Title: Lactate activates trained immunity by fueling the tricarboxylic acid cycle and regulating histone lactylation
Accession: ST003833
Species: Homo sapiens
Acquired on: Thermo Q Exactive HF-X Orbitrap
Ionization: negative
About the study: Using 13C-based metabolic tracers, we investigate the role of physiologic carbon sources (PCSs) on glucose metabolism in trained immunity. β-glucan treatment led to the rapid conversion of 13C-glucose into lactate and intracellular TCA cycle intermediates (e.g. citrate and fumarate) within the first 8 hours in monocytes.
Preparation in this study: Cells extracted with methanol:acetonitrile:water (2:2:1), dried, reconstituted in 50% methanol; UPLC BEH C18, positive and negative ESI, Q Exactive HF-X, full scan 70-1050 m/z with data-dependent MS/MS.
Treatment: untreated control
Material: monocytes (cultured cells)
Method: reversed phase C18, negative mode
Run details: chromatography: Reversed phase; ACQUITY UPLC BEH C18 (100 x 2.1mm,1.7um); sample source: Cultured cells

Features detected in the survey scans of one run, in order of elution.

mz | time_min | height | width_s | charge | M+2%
674.238 | 8.73 | 3.2e3 | 4 | - | -
707.562 | 8.73 | 3.2e3 | 6 | - | -
689.318 | 8.73 | 2.9e3 | 12 | - | -
675.181 | 8.73 | 2.9e3 | 4 | - | -
716.285 | 8.73 | 2.7e3 | 4 | - | -
696.220 | 8.73 | 2.3e3 | 3 | - | -
755.442 | 8.73 | 2.1e3 | 32 | - | -
668.247 | 8.73 | 1.8e3 | 8 | - | -
852.283 | 8.73 | 1.6e3 | 3 | - | -
760.570 | 8.73 | 1.6e3 | 18 | - | -
742.225 | 8.73 | 1.5e3 | 3 | - | -
824.288 | 8.73 | 1.5e3 | 5 | - | -
731.499 | 8.73 | 1.4e3 | 3 | - | -
876.578 | 8.73 | 1.1e3 | 3 | - | -
830.279 | 8.73 | 1.1e3 | 3 | - | -
694.303 | 8.74 | 7.7e3 | 3 | 1 | -
984.523 | 8.74 | 1.7e3 | 7 | - | -
702.331 | 8.75 | 3.7e3 | 6 | - | -
696.241 | 8.75 | 2.1e3 | 3 | - | -
682.204 | 8.75 | 1.7e3 | 4 | - | -
662.307 | 8.75 | 1.6e3 | 7 | - | -
919.558 | 8.75 | 1.5e3 | 15 | - | -
650.235 | 8.75 | 9.5e2 | 3 | - | -
771.525 | 8.75 | 9.4e2 | 5 | - | -
702.237 | 8.75 | 8.6e2 | 3 | - | -
716.306 | 8.75 | 1.4e4 | 4 | 1 | -
688.315 | 8.75 | 8.4e3 | 10 | - | -
658.529 | 8.75 | 7.8e3 | 4 | 1 | -
713.137 | 8.75 | 2.3e3 | 13 | - | -
656.286 | 8.75 | 2.0e3 | 4 | - | -
784.273 | 8.75 | 2.0e3 | 4 | - | -
657.533 | 8.75 | 1.9e3 | 4 | - | -
706.277 | 8.75 | 1.8e3 | 5 | - | -
928.575 | 8.75 | 1.6e3 | 7 | - | -
785.298 | 8.75 | 1.5e3 | 4 | - | -
676.298 | 8.75 | 1.4e3 | 3 | - | -
823.494 | 8.75 | 1.4e3 | 7 | - | -
813.554 | 8.75 | 9.7e2 | 8 | - | -
649.320 | 8.76 | 8.4e3 | 4 | - | -
749.155 | 8.76 | 3.4e3 | 16 | 1 | -
